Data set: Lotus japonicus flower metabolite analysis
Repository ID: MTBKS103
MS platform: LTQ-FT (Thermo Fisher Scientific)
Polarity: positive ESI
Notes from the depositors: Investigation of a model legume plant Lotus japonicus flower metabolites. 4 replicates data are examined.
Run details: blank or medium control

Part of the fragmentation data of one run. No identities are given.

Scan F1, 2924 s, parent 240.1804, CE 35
m/z & INTENSITY \\
195.072 & 100 \\
133.059 & 13 \\
196.200 & 8 \\
88.958 & 4 \\
177.114 & 2 \\

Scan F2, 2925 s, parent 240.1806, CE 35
m/z & INTENSITY \\
195.122 & 100 \\
133.020 & 12 \\
196.222 & 8 \\
89.010 & 6 \\
177.003 & 3 \\

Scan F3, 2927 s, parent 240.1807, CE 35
m/z & INTENSITY \\
195.108 & 100 \\
133.048 & 12 \\
196.107 & 9 \\
89.097 & 5 \\
177.036 & 3 \\

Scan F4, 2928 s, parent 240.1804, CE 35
m/z & INTENSITY \\
195.126 & 100 \\
133.027 & 13 \\
196.182 & 7 \\
88.996 & 5 \\
177.090 & 3 \\

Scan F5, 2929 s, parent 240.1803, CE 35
m/z & INTENSITY \\
195.102 & 100 \\
133.087 & 11 \\
196.155 & 8 \\
89.010 & 5 \\
177.059 & 2 \\

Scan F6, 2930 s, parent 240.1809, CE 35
m/z & INTENSITY \\
195.104 & 100 \\
133.064 & 15 \\
88.971 & 6 \\
196.102 & 6 \\
177.066 & 4 \\

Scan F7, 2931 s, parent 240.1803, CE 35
m/z & INTENSITY \\
195.066 & 100 \\
133.057 & 10 \\
196.120 & 7 \\
89.078 & 4 \\
177.085 & 2 \\

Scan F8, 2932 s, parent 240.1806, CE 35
m/z & INTENSITY \\
195.107 & 100 \\
133.053 & 12 \\
196.075 & 7 \\
89.106 & 6 \\
177.114 & 2 \\

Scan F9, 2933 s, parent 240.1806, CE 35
m/z & INTENSITY \\
195.094 & 100 \\
133.014 & 13 \\
196.073 & 7 \\
89.010 & 6 \\
177.079 & 3 \\

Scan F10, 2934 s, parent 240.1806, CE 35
m/z & INTENSITY \\
195.074 & 100 \\
133.122 & 12 \\
196.087 & 9 \\
89.067 & 5 \\
177.051 & 2 \\

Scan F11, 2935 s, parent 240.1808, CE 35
m/z & INTENSITY \\
195.063 & 100 \\
133.083 & 14 \\
196.089 & 6 \\
88.996 & 5 \\
177.050 & 3 \\

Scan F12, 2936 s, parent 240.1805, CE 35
m/z & INTENSITY \\
195.123 & 100 \\
133.043 & 14 \\
196.174 & 6 \\
89.084 & 6 \\
177.005 & 3 \\

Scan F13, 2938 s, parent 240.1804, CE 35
m/z & INTENSITY \\
195.140 & 100 \\
133.145 & 12 \\
196.244 & 7 \\
89.033 & 5 \\
177.108 & 3 \\

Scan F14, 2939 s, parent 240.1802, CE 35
m/z & INTENSITY \\
195.113 & 100 \\
133.050 & 11 \\
196.184 & 8 \\
89.081 & 5 \\

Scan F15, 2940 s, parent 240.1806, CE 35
m/z & INTENSITY \\
195.100 & 100 \\
133.019 & 13 \\
196.214 & 7 \\
89.126 & 5 \\
177.146 & 3 \\

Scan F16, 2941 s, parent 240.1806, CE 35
m/z & INTENSITY \\
195.148 & 100 \\
133.097 & 15 \\
196.124 & 6 \\
89.112 & 6 \\
177.009 & 3 \\

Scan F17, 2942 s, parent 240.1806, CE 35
m/z & INTENSITY \\
195.145 & 100 \\
133.031 & 14 \\
89.118 & 6 \\
177.086 & 3 \\

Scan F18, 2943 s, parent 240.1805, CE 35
m/z & INTENSITY \\
195.034 & 100 \\
133.072 & 13 \\
196.049 & 8 \\
88.977 & 5 \\
177.124 & 2 \\

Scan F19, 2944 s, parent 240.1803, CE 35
m/z & INTENSITY \\
195.073 & 100 \\
133.156 & 13 \\
196.164 & 8 \\
89.027 & 6 \\
177.120 & 3 \\

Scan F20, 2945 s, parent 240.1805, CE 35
m/z & INTENSITY \\
195.074 & 100 \\
133.014 & 12 \\
196.131 & 9 \\
89.063 & 5 \\
177.082 & 3 \\

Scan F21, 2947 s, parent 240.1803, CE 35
m/z & INTENSITY \\
195.075 & 100 \\
133.016 & 14 \\
196.140 & 6 \\
89.014 & 6 \\
177.130 & 3 \\

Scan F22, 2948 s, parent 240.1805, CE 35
m/z & INTENSITY \\
195.127 & 100 \\
133.021 & 13 \\
196.142 & 7 \\
89.012 & 6 \\
177.128 & 3 \\

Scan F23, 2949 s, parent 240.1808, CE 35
m/z & INTENSITY \\
195.111 & 100 \\
133.171 & 13 \\
196.092 & 7 \\
89.111 & 6 \\
177.132 & 2 \\

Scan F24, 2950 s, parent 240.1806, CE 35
m/z & INTENSITY \\
195.032 & 100 \\
133.093 & 11 \\
196.065 & 9 \\
89.055 & 4 \\
177.136 & 2 \\

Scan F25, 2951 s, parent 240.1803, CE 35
m/z & INTENSITY \\
195.070 & 100 \\
133.162 & 13 \\
196.196 & 7 \\
89.069 & 6 \\
177.102 & 3 \\

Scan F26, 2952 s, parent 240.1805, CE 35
m/z & INTENSITY \\
195.125 & 100 \\
133.043 & 13 \\
196.089 & 8 \\
89.080 & 6 \\
176.990 & 3 \\

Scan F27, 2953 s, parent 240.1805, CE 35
m/z & INTENSITY \\
195.115 & 100 \\
133.104 & 15 \\
196.176 & 6 \\
89.003 & 6 \\
177.020 & 3 \\

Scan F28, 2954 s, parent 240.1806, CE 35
m/z & INTENSITY \\
195.108 & 100 \\
133.055 & 12 \\
196.084 & 6 \\
89.039 & 6 \\
177.013 & 3 \\

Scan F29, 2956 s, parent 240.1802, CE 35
m/z & INTENSITY \\
195.080 & 100 \\
133.081 & 13 \\
196.078 & 8 \\
89.096 & 5 \\
177.027 & 3 \\

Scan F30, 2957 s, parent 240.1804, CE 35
m/z & INTENSITY \\
195.076 & 100 \\
133.064 & 13 \\
196.090 & 7 \\
89.069 & 5 \\
177.142 & 2 \\

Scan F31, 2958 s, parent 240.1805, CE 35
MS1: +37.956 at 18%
m/z & INTENSITY \\
195.116 & 100 \\
133.008 & 12 \\
196.222 & 8 \\
89.065 & 5 \\
177.115 & 3 \\

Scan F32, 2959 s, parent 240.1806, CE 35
m/z & INTENSITY \\
195.118 & 100 \\
133.035 & 12 \\
196.196 & 7 \\
89.123 & 5 \\
177.105 & 2 \\

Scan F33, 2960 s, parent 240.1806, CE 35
m/z & INTENSITY \\
195.093 & 100 \\
132.990 & 12 \\
196.114 & 8 \\
88.996 & 5 \\
177.123 & 2 \\

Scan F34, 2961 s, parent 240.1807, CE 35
m/z & INTENSITY \\
195.076 & 100 \\
133.003 & 13 \\
196.235 & 7 \\
89.060 & 6 \\
177.021 & 2 \\

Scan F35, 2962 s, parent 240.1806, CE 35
m/z & INTENSITY \\
195.068 & 100 \\
133.052 & 14 \\
196.095 & 7 \\
89.042 & 5 \\
177.155 & 3 \\

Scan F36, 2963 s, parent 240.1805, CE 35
m/z & INTENSITY \\
195.123 & 100 \\
132.998 & 13 \\
196.099 & 7 \\
89.064 & 6 \\
177.064 & 3 \\

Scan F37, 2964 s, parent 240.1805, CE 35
m/z & INTENSITY \\
195.060 & 100 \\
133.152 & 11 \\
196.186 & 7 \\
89.072 & 5 \\

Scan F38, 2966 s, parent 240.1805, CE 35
m/z & INTENSITY \\
195.103 & 100 \\
133.022 & 14 \\
196.196 & 8 \\
88.980 & 6 \\
177.113 & 3 \\

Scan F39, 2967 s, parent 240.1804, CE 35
m/z & INTENSITY \\
195.068 & 100 \\
133.064 & 15 \\
89.010 & 7 \\
196.158 & 6 \\
177.113 & 2 \\

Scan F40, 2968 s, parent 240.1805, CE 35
m/z & INTENSITY \\
195.136 & 100 \\
133.013 & 13 \\
196.108 & 7 \\
89.092 & 5 \\
177.087 & 2 \\

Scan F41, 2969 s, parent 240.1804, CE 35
m/z & INTENSITY \\
195.132 & 100 \\
133.089 & 13 \\
196.097 & 7 \\
89.125 & 5 \\
177.038 & 3 \\

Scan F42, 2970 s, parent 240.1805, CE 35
m/z & INTENSITY \\
195.075 & 100 \\
133.075 & 11 \\
196.178 & 8 \\
89.007 & 5 \\
177.173 & 2 \\

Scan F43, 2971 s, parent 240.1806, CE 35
m/z & INTENSITY \\
195.129 & 100 \\
133.080 & 14 \\
89.104 & 6 \\
196.055 & 5 \\
177.072 & 3 \\

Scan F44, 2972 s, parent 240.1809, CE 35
m/z & INTENSITY \\
195.068 & 100 \\
133.067 & 12 \\
196.177 & 6 \\
89.079 & 5 \\
177.048 & 3 \\

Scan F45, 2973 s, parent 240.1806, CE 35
m/z & INTENSITY \\
195.084 & 100 \\
133.124 & 13 \\
196.090 & 6 \\
89.104 & 5 \\
177.095 & 3 \\

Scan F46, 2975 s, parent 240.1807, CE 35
m/z & INTENSITY \\
195.078 & 100 \\
133.078 & 13 \\
196.197 & 8 \\
89.068 & 6 \\
177.087 & 2 \\

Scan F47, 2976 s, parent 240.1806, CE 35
m/z & INTENSITY \\
195.061 & 100 \\
133.114 & 14 \\
89.034 & 6 \\
196.098 & 5 \\
177.044 & 3 \\

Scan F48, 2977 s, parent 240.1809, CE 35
m/z & INTENSITY \\
195.111 & 100 \\
133.113 & 14 \\
196.194 & 8 \\
176.989 & 3 \\

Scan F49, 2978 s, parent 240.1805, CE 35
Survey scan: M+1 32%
m/z & INTENSITY \\
195.062 & 100 \\
133.091 & 12 \\
196.103 & 7 \\
177.108 & 2 \\

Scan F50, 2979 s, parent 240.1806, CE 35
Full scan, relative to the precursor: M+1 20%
m/z & INTENSITY \\
195.075 & 100 \\
133.160 & 13 \\
89.101 & 6 \\
196.091 & 5 \\
177.100 & 3 \\

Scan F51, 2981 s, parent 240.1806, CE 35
m/z & INTENSITY \\
195.074 & 100 \\
133.015 & 11 \\
196.190 & 8 \\
89.088 & 4 \\
177.148 & 3 \\

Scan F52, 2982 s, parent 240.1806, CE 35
m/z & INTENSITY \\
195.129 & 100 \\
133.069 & 12 \\
196.127 & 7 \\
89.095 & 5 \\
177.084 & 2 \\

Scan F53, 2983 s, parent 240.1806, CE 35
m/z & INTENSITY \\
195.066 & 100 \\
133.051 & 14 \\
196.121 & 7 \\
89.009 & 5 \\
177.156 & 3 \\

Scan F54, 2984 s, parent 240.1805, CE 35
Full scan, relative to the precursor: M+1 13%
m/z & INTENSITY \\
195.057 & 100 \\
133.114 & 14 \\
196.121 & 7 \\
88.987 & 6 \\
177.135 & 3 \\

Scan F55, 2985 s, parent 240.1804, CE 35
m/z & INTENSITY \\
195.091 & 100 \\
133.092 & 13 \\
89.097 & 6 \\
196.184 & 5 \\
177.106 & 2 \\

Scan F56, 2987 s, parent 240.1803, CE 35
m/z & INTENSITY \\
195.066 & 100 \\
133.080 & 15 \\
196.063 & 7 \\
89.015 & 5 \\
177.067 & 3 \\

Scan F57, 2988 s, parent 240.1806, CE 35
m/z & INTENSITY \\
195.118 & 100 \\
133.022 & 13 \\
196.113 & 7 \\
89.040 & 6 \\
177.092 & 3 \\

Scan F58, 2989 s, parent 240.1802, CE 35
m/z & INTENSITY \\
195.106 & 100 \\
133.016 & 13 \\
196.206 & 6 \\
89.028 & 5 \\
177.035 & 3 \\

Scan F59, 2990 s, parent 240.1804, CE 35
m/z & INTENSITY \\
195.054 & 100 \\
133.086 & 14 \\
196.163 & 6 \\
89.075 & 6 \\
177.033 & 3 \\

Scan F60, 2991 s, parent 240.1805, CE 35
m/z & INTENSITY \\
195.079 & 100 \\
133.069 & 12 \\
196.097 & 7 \\
89.071 & 6 \\
177.019 & 3 \\

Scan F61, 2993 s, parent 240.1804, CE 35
m/z & INTENSITY \\
195.114 & 100 \\
133.078 & 14 \\
196.104 & 7 \\
89.079 & 5 \\
177.023 & 3 \\

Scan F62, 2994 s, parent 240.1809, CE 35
m/z & INTENSITY \\
195.075 & 100 \\
133.058 & 11 \\
196.163 & 7 \\
88.985 & 5 \\
177.058 & 2 \\

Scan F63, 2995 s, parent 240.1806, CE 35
m/z & INTENSITY \\
195.129 & 100 \\
133.022 & 15 \\
88.990 & 6 \\
196.242 & 6 \\
177.061 & 3 \\

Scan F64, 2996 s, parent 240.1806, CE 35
m/z & INTENSITY \\
195.119 & 100 \\
133.006 & 14 \\
196.129 & 7 \\
88.994 & 6 \\
177.048 & 3 \\

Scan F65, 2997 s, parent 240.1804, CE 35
m/z & INTENSITY \\
195.087 & 100 \\
133.005 & 13 \\
196.173 & 7 \\
89.001 & 6 \\
177.053 & 4 \\

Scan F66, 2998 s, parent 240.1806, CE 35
m/z & INTENSITY \\
195.136 & 100 \\
133.093 & 12 \\
89.105 & 6 \\
196.237 & 5 \\
177.081 & 3 \\

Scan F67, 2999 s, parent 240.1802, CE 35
m/z & INTENSITY \\
195.131 & 100 \\
133.015 & 14 \\
196.131 & 6 \\
89.016 & 6 \\
177.112 & 3 \\

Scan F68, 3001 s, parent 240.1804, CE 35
m/z & INTENSITY \\
195.067 & 100 \\
133.043 & 13 \\
196.153 & 7 \\
89.034 & 6 \\
177.183 & 3 \\

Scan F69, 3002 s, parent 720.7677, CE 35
m/z & INTENSITY \\
678.577 & 100 \\
